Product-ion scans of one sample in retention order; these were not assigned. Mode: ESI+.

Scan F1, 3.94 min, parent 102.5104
79.020 47
88.024 100
91.028 3
97.030 45

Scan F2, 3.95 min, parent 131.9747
84.017 21
89.943 19
90.953 15
93.021 36
97.008 16
99.021 15
104.949 19
107.945 17
112.029 100
113.967 25
121.033 30
121.963 44
122.019 47
131.977 48

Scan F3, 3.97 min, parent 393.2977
131.006 5
157.048 5
168.970 5
178.921 6
192.987 5
221.121 6
246.981 5
282.054 4
298.957 5
311.942 4
317.128 4
348.718 6
354.969 4
393.297 100

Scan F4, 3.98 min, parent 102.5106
79.019 48
81.006 2
81.019 4
81.996 3
84.018 4
84.960 3
88.025 100
89.024 3
91.000 2
92.002 10
97.029 52
100.032 3

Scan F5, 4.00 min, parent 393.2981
171.035 16
209.047 10
228.064 8
239.076 9
250.104 8
259.032 10
271.057 9
278.908 9
293.248 9
327.966 12
347.209 11
360.016 13
373.043 12
393.300 100

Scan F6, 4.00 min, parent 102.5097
79.020 42
88.003 2
88.024 100
88.997 1
89.023 2
97.030 31
100.007 3

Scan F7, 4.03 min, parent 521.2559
86.976 3
212.006 3
276.901 4
286.912 3
338.903 3
341.941 3
376.058 4
388.942 3
448.285 4
498.518 4
507.495 11
516.500 4
518.945 3
521.256 100

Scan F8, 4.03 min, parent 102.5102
78.964 3
79.019 64
82.993 3
85.031 3
86.035 3
88.025 100
88.115 4
89.019 3
91.003 4
91.102 2
91.996 2
97.031 32
100.010 3

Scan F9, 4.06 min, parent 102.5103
75.017 2
79.019 49
79.069 2
80.890 2
85.068 1
88.024 100
88.103 2
89.875 1
91.001 4
97.007 1
97.029 67

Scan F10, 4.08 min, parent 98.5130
77.997 10
80.931 7
82.998 7
87.005 100
93.000 4
95.015 8
96.010 97
96.085 4

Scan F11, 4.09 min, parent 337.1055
89.063 11
132.971 10
138.056 10
198.985 9
200.983 10
205.893 12
227.056 11
234.995 12
250.974 11
254.852 9
255.994 10
274.855 9
313.200 10
337.106 100

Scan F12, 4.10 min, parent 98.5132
78.000 7
82.947 5
87.006 100
88.006 12
96.010 66
97.000 5

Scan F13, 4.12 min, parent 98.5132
82.998 22
86.007 17
87.005 100
88.008 22
90.018 4
90.941 10
95.014 21
96.011 98

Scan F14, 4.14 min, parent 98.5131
78.000 26
83.001 11
87.007 80
87.079 4
96.010 100

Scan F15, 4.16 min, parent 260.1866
85.028 60
98.977 16
117.096 21
131.002 86
166.977 53
167.026 19
184.990 31
185.084 21
187.027 20
200.981 29
201.114 30
217.990 15
223.051 100
260.186 53

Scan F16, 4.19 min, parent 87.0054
75.012 100
84.016 90

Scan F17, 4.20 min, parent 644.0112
192.948 14
195.928 14
212.096 15
241.825 19
242.891 20
262.778 17
297.114 15
316.963 16
391.888 18
424.830 15
453.003 14
492.528 17
498.282 14
644.013 100

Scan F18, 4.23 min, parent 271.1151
111.120 15
121.098 16
141.971 14
150.941 29
162.957 14
164.039 17
174.901 15
192.951 14
197.078 34
199.047 14
208.942 14
211.057 20
247.984 16
271.117 100

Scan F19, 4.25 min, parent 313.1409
122.069 7
148.055 7
149.060 9
163.030 13
183.866 6
193.038 6
194.006 8
222.982 7
225.086 8
247.099 7
251.077 9
269.112 11
291.133 11
313.141 100

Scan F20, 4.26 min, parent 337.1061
151.079 18
173.027 16
203.020 17
207.126 16
209.084 18
230.112 17
233.076 19
243.021 17
247.130 21
263.007 18
280.073 18
305.975 18
331.219 23
337.106 100

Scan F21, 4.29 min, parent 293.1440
132.046 12
144.076 11
158.904 8
161.065 9
175.097 9
181.041 8
190.870 9
233.065 10
244.129 10
252.951 9
252.976 13
271.130 21
286.952 8
293.142 100

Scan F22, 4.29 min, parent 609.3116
151.008 6
226.122 6
256.889 8
296.893 6
309.002 6
309.190 9
322.942 7
365.957 7
396.923 7
434.880 7
469.868 7
547.334 9
572.209 8
609.306 100

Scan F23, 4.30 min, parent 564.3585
89.060 34
133.086 46
175.091 14
177.117 35
244.916 10
299.932 10
359.827 10
370.932 9
390.470 9
418.871 9
441.266 12
547.330 86
548.348 29
564.358 100

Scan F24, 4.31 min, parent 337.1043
111.083 25
139.115 16
151.011 21
195.035 15
197.948 18
205.902 18
206.975 17
247.014 15
250.934 16
259.054 15
270.059 15
274.926 16
294.897 15
337.108 100

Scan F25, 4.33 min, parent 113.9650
81.996 11
82.995 8
85.013 11
90.948 48
91.003 47
91.022 8
92.001 29
99.992 8
100.006 15
101.006 38
103.011 17
109.033 9
111.965 8
113.965 100

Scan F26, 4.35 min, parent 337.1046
99.046 7
133.088 9
169.018 13
174.075 8
183.085 7
189.044 11
193.067 8
207.054 9
251.083 8
260.110 11
263.006 7
313.141 7
335.154 100
337.101 28

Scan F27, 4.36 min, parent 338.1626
111.042 3
201.125 4
226.058 3
227.958 3
230.943 3
244.941 3
249.915 3
253.037 5
273.006 4
292.866 3
323.976 3
335.659 4
336.661 4
338.161 100

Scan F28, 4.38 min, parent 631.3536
133.087 33
143.880 12
155.071 14
192.892 14
402.995 12
407.383 12
497.026 11
511.013 12
527.005 12
613.271 12
622.028 12
623.041 12
629.309 100
631.353 79

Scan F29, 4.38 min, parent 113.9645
81.985 8
81.999 8
82.993 9
83.059 6
89.002 8
90.948 45
91.002 68
91.999 21
99.005 4
100.005 7
100.945 18
101.006 19
108.960 13
113.965 100

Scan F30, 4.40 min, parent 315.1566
89.061 10
132.054 7
145.968 6
149.059 11
161.064 8
172.977 6
189.040 7
205.089 6
234.071 6
249.123 6
270.853 6
277.097 12
296.107 5
315.157 100

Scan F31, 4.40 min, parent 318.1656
97.067 7
140.960 6
147.938 6
157.019 7
199.960 6
207.036 6
236.854 5
275.061 6
288.982 6
293.134 7
315.149 7
316.155 6
316.664 9
318.168 100

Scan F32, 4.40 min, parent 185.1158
83.088 22
107.055 23
127.096 58
143.918 24
143.951 20
144.960 20
145.916 26
145.940 33
160.976 19
163.119 94
175.112 19
181.124 31
181.954 27
185.116 100

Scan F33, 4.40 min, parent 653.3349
133.084 8
160.955 8
175.087 7
246.075 7
251.960 9
325.007 7
354.806 8
363.430 10
468.909 11
481.542 7
500.273 7
592.380 9
622.017 9
653.335 100

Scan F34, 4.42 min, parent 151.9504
84.012 11
88.048 10
105.036 11
106.030 8
106.960 9
107.960 100
109.958 24
110.980 16
113.965 11
128.019 10
128.934 9
128.990 10
147.028 9
151.951 35

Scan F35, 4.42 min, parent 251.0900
102.096 10
115.964 10
131.000 17
151.965 11
167.912 13
168.944 9
177.056 11
185.950 10
189.069 10
191.972 12
192.979 16
193.089 12
221.125 10
251.093 100

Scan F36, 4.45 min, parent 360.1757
87.043 4
89.061 4
129.053 3
133.088 5
191.024 3
196.100 2
230.113 2
240.980 3
257.142 2
305.157 2
349.184 6
358.171 5
358.667 2
360.175 100

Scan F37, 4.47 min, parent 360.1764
89.055 3
134.972 4
166.871 3
166.985 3
173.080 3
182.951 4
187.029 3
203.077 4
280.089 3
307.155 4
314.137 3
331.020 3
341.013 3
360.177 100

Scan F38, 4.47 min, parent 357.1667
89.061 12
206.983 8
219.124 9
225.159 11
229.011 9
230.114 11
250.155 16
259.952 9
318.130 13
335.151 13
338.197 15
349.183 9
349.685 15
357.166 100

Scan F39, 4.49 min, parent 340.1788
95.053 2
129.055 2
133.092 5
153.079 2
190.228 2
193.033 2
263.048 2
277.058 2
283.176 4
303.164 2
338.118 3
338.172 10
338.669 3
340.178 100

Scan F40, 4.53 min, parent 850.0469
170.982 8
193.994 7
245.936 13
277.952 6
317.993 8
326.053 9
344.027 8
372.036 7
398.150 6
469.988 7
498.937 8
808.002 100
809.013 12
836.414 7

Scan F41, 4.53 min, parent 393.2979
87.047 19
89.063 29
129.057 8
133.087 8
177.113 10
207.994 9
217.016 8
249.031 10
259.038 9
273.090 9
286.974 9
288.034 8
375.218 9
393.299 100

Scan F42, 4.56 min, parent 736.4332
87.043 8
89.061 21
115.037 5
133.088 17
155.070 7
155.081 7
177.117 8
221.140 4
613.349 4
644.016 12
675.380 5
719.403 35
720.416 8
736.432 100

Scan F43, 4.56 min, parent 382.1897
89.061 12
99.044 7
99.064 3
103.051 3
123.047 3
133.088 4
183.073 3
253.137 3
277.152 2
311.188 2
345.346 3
347.178 3
380.179 6
382.188 100

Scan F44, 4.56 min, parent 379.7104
89.060 100
133.970 40
197.101 39
204.089 53
260.112 55
304.146 39
318.164 43
321.126 42
335.957 36
336.988 40
348.729 36
357.167 42
371.193 42
379.711 42

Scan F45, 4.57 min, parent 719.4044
89.058 9
133.087 17
221.142 10
243.121 13
259.976 9
326.364 9
350.888 9
350.973 9
489.887 10
524.833 12
534.354 9
625.480 11
648.875 13
717.367 100

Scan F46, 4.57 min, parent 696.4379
87.043 3
89.061 19
133.087 23
175.099 4
177.114 12
221.142 4
265.169 5
309.192 2
397.243 2
622.045 2
679.413 47
680.412 15
681.418 3
696.437 100

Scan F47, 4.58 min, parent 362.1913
89.061 5
133.087 8
144.074 4
166.094 5
177.112 3
181.037 3
184.954 3
195.063 4
207.091 3
229.926 2
359.185 3
359.684 8
360.683 3
362.191 100

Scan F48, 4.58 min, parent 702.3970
265.836 2
326.840 2
327.900 2
341.065 2
346.276 2
395.476 2
452.897 2
483.976 2
492.404 2
644.009 13
681.420 2
698.441 3
699.367 2
702.397 100

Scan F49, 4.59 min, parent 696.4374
89.061 27
131.071 4
133.086 27
177.113 5
221.136 4
265.165 3
475.854 3
483.835 3
578.333 3
679.412 62
680.416 18
681.410 9
681.454 6
696.434 100

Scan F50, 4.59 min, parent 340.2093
80.055 44
89.062 100
102.069 31
124.079 11
133.086 71
146.096 20
155.101 12
168.111 19
177.113 51
192.890 11
200.979 12
252.846 10
258.047 13
338.108 16

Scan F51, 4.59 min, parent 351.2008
89.061 44
133.085 100
144.076 26
177.115 36
181.947 24
182.945 15
199.122 15
221.140 15
222.137 22
242.983 17
248.920 18
274.923 17
322.192 16
348.870 15

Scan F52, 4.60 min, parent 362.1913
95.050 11
131.002 18
159.088 9
167.019 9
203.928 9
217.046 8
282.070 9
322.981 13
329.692 10
330.142 10
337.665 11
347.174 10
350.852 10
362.192 100

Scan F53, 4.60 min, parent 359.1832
89.061 22
130.045 15
153.071 13
177.115 31
183.876 12
190.980 14
208.129 14
234.069 14
240.918 13
250.010 14
308.888 13
337.174 20
351.194 24
359.182 100

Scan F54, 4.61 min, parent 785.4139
89.060 1
134.087 1
461.749 1
538.778 1
547.998 1
702.876 1
739.918 1
764.432 4
765.443 3
781.459 5
782.472 2
783.419 1
783.472 1
785.413 100

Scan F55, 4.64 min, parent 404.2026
89.060 11
164.986 4
188.001 3
208.102 3
253.893 3
274.142 4
347.175 3
372.992 3
391.184 3
393.215 4
393.713 4
401.693 8
402.193 11
404.202 100

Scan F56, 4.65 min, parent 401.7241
89.061 55
129.055 31
168.108 32
178.124 29
182.078 31
208.103 100
252.131 33
253.034 32
274.137 46
302.872 29
340.177 49
361.073 31
382.221 31
393.206 72

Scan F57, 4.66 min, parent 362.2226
80.056 14
87.045 4
89.061 100
90.064 5
102.068 20
111.074 5
124.083 13
133.087 89
134.089 6
146.094 6
155.100 24
177.113 40
199.127 6
221.140 12

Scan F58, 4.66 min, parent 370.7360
89.060 100
102.069 14
111.046 15
129.055 42
133.088 89
144.078 17
147.070 26
155.102 22
166.091 24
177.114 55
188.103 18
199.127 17
221.137 31
362.222 21

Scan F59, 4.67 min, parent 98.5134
78.000 8
79.998 7
86.006 9
87.005 100
96.009 69
97.011 12

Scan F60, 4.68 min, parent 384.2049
89.061 36
90.065 6
195.060 7
205.154 6
242.936 7
254.141 7
258.121 6
278.080 6
295.002 6
321.052 6
354.994 8
358.971 8
382.196 19
384.204 100

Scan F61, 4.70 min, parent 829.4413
89.062 2
133.085 2
155.067 1
177.113 2
710.156 1
729.937 1
785.411 1
807.483 1
808.474 1
809.458 2
825.482 2
826.490 4
827.484 1
829.439 100

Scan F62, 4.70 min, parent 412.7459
87.046 12
89.061 100
111.044 12
133.088 53
155.071 12
177.112 20
197.108 11
199.097 13
219.126 16
241.136 16
263.149 16
285.162 10
391.193 18
404.236 11

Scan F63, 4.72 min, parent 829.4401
89.059 6
181.076 2
283.173 2
339.222 2
482.258 2
585.191 2
622.959 2
685.736 2
738.610 3
825.478 5
825.525 4
826.486 3
827.497 3
829.441 100

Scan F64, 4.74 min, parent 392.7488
87.046 14
89.061 88
102.069 15
124.082 9
133.087 100
144.079 24
155.101 22
166.090 19
177.114 37
188.105 21
199.125 28
210.115 17
221.136 18
243.150 8

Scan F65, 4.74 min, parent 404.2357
89.061 100
133.087 75
144.080 47
166.091 17
177.113 32
188.105 32
196.086 12
210.118 30
221.137 15
233.071 20
254.144 10
277.098 11
381.202 12
395.222 31

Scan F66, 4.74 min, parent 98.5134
77.999 8
82.996 7
87.006 100
88.008 3
88.024 10
88.956 9
96.010 54
96.103 2
97.012 8

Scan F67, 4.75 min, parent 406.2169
89.061 13
133.086 10
144.079 7
166.094 6
177.112 5
188.103 6
210.114 3
265.084 5
288.967 3
325.958 4
395.724 8
403.710 17
404.211 8
406.216 100

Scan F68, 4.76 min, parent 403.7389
89.061 100
124.081 19
133.086 74
145.014 24
164.985 28
166.090 50
177.114 38
189.045 33
196.080 28
210.114 41
218.096 23
232.132 66
381.192 37
395.235 24

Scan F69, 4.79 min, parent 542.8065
89.060 100
133.086 73
177.113 43
189.044 38
195.126 30
219.123 28
261.130 53
349.180 46
480.979 24
498.492 25
507.498 51
523.807 33
534.294 37
534.805 73

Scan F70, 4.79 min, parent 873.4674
89.060 8
129.055 3
133.080 3
155.075 3
214.972 3
291.177 3
306.746 4
392.241 3
415.468 3
598.948 4
852.477 4
869.510 6
870.522 5
873.464 100

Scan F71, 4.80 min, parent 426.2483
87.046 20
89.061 100
111.044 13
133.087 74
144.079 25
166.090 28
175.094 11
177.113 24
188.106 40
210.115 14
221.139 9
233.068 14
254.144 26
417.243 26

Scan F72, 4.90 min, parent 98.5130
78.000 16
86.006 8
87.005 100
91.998 7
96.010 18

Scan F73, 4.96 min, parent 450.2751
80.056 23
87.046 12
89.061 96
102.068 16
111.072 13
124.082 30
131.069 14
133.087 100
146.091 9
155.100 31
177.112 43
199.129 24
221.139 29
435.207 17

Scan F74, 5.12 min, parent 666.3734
87.046 35
89.061 100
133.087 96
177.114 40
243.121 14
305.159 18
349.185 15
393.213 20
437.239 22
481.265 21
525.289 19
569.313 20
613.335 13
655.387 15

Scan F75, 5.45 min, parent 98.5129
77.998 9
78.997 9
80.932 9
86.009 12
87.005 100
96.011 52
97.012 9

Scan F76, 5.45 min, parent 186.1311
77.006 6
127.098 6
128.951 5
135.950 4
144.995 4
145.105 26
145.928 4
146.107 5
163.005 4
163.116 100
163.942 5
181.126 23
181.947 4
186.133 16

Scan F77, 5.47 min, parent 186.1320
75.027 27
83.088 8
84.957 7
99.064 12
116.969 6
127.097 22
143.920 8
144.009 6
145.105 13
163.116 100
164.121 21
181.126 29
181.950 7
186.131 16

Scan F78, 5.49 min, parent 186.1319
75.028 5
77.008 4
107.056 6
123.116 4
127.094 17
145.106 30
163.001 3
163.116 100
163.938 4
164.120 5
165.114 4
181.128 31
181.952 4
186.131 21

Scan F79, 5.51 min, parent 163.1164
79.013 16
101.096 24
107.069 18
110.044 13
116.013 14
116.968 24
128.045 16
137.057 74
140.062 100
145.064 20
148.974 14
149.066 53
151.066 42
160.075 24

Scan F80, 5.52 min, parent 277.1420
98.988 15
111.081 16
139.005 18
148.010 13
148.068 13
185.084 14
201.042 14
207.035 16
230.954 13
237.028 17
238.029 16
256.030 13
269.067 16
277.143 100

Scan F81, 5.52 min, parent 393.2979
131.006 8
146.059 10
149.009 10
167.987 8
171.110 11
183.004 9
188.982 11
192.906 8
192.946 8
194.978 8
198.872 10
308.936 11
370.078 8
393.295 100

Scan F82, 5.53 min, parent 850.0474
89.065 25
245.937 18
431.954 22
503.962 11
650.776 11
670.002 13
676.006 13
711.762 11
728.041 13
755.727 11
796.402 12
807.994 100
808.996 31
833.156 12

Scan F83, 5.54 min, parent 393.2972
130.981 11
133.112 11
136.086 12
139.012 10
140.036 11
154.895 15
167.071 10
172.949 12
231.096 11
312.966 11
331.039 10
339.015 12
347.998 12
393.294 100

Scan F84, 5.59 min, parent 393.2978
130.997 12
133.971 9
156.038 10
222.005 10
228.933 9
229.919 8
247.034 8
271.860 10
273.101 9
295.156 9
315.042 9
338.036 10
368.056 8
393.297 100

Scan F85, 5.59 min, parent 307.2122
121.015 38
126.925 17
127.994 16
144.966 20
156.065 25
171.012 50
207.102 19
209.084 18
223.118 41
265.076 27
283.059 20
285.980 20
305.213 17
307.212 100

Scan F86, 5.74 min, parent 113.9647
75.947 4
81.995 5
83.008 8
90.027 5
90.950 29
91.002 30
91.999 42
92.076 2
95.062 8
100.006 40
101.005 24
102.003 8
112.029 14
113.965 100

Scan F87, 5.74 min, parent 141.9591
88.931 12
90.947 19
97.970 43
99.080 24
100.029 13
101.036 12
112.960 14
113.964 100
116.967 14
131.975 48
137.013 14
137.057 60
139.075 13
140.002 12

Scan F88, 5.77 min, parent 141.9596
84.017 13
97.968 33
102.890 12
104.037 12
105.037 12
108.087 12
112.028 51
113.964 100
121.038 12
128.053 26
128.940 12
131.972 18
137.058 27
141.961 27

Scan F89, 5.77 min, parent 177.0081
84.961 15
91.054 11
128.950 13
131.001 100
133.090 12
140.031 14
149.012 11
151.022 23
153.014 31
159.950 11
160.962 17
162.980 18
167.021 17
177.006 43

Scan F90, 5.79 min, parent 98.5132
87.005 100
96.010 43

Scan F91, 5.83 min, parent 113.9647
81.999 18
86.014 5
90.948 33
91.002 79
92.001 38
93.020 6
95.088 6
97.026 11
97.970 8
100.004 6
100.946 11
101.004 16
103.008 8
113.965 100

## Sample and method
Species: Mus musculus
Mass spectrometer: maXis 4G
Material: peripheral blood plasma
Dose: 10x dilution
Extract: methanol
Setting: specific-pathogen-free
Dataset: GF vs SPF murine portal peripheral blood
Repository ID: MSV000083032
